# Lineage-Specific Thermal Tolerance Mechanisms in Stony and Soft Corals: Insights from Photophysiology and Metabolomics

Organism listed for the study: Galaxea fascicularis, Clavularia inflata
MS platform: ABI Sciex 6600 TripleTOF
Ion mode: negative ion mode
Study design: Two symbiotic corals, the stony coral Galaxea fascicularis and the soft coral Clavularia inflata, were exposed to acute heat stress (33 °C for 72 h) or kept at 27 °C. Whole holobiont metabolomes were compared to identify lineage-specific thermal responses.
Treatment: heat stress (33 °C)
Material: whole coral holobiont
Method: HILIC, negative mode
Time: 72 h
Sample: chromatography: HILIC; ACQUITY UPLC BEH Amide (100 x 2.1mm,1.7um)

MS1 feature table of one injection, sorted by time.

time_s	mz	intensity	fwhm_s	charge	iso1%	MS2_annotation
31	182.045	1.9e5	3	-	-
31	330.144	1.5e5	4	-	-
31	694.503	1.1e5	3	1	43
31	80.965	9.1e4	4	-	-
31	686.498	8.4e4	3	-	-
31	433.134	8.2e4	5	-	-
31	344.122	7.9e4	4	-	-
31	549.181	7.9e4	3	1	30
31	415.159	7.4e4	3	-	-
31	193.061	7.1e4	3	-	-
31	110.024	6.9e4	3	-	-
31	298.083	6.8e4	4	-	-
31	616.187	5.2e4	3	-	-
31	230.092	5.1e4	3	-	-
31	196.024	5.1e4	5	-	-
32	303.098	3.8e6	4	1	17
32	406.161	2.8e6	3	1	21
32	223.036	1.1e6	3	-	-
32	572.117	9.6e5	3	1	27
32	438.150	7.4e5	3	1	22
32	257.056	6.9e5	4	1	19
32	206.012	6.2e5	4	1	9
32	380.109	4.1e5	3	-	-
32	156.066	3.9e5	9	1	8
32	355.193	3.9e5	3	1	20
32	209.020	3.8e5	4	1	9
32	275.167	3.4e5	4	1	11	C14H27O3S-
32	242.066	2.7e5	3	-	-	C10H12NO6-
32	666.474	2.5e5	3	1	51
32	269.077	2.2e5	3	-	-
32	424.134	1.8e5	5	-	-
32	334.068	1.8e5	3	-	-
32	253.083	1.0e5	2	-	-
32	411.139	7.7e4	2	-	-
32	168.030	7.4e4	3	-	-
32	279.063	6.7e4	3	-	-
32	204.067	5.8e4	5	-	-
32	254.091	5.5e4	3	-	-
32	457.244	5.3e4	3	-	-
32	179.045	5.1e4	3	-	-
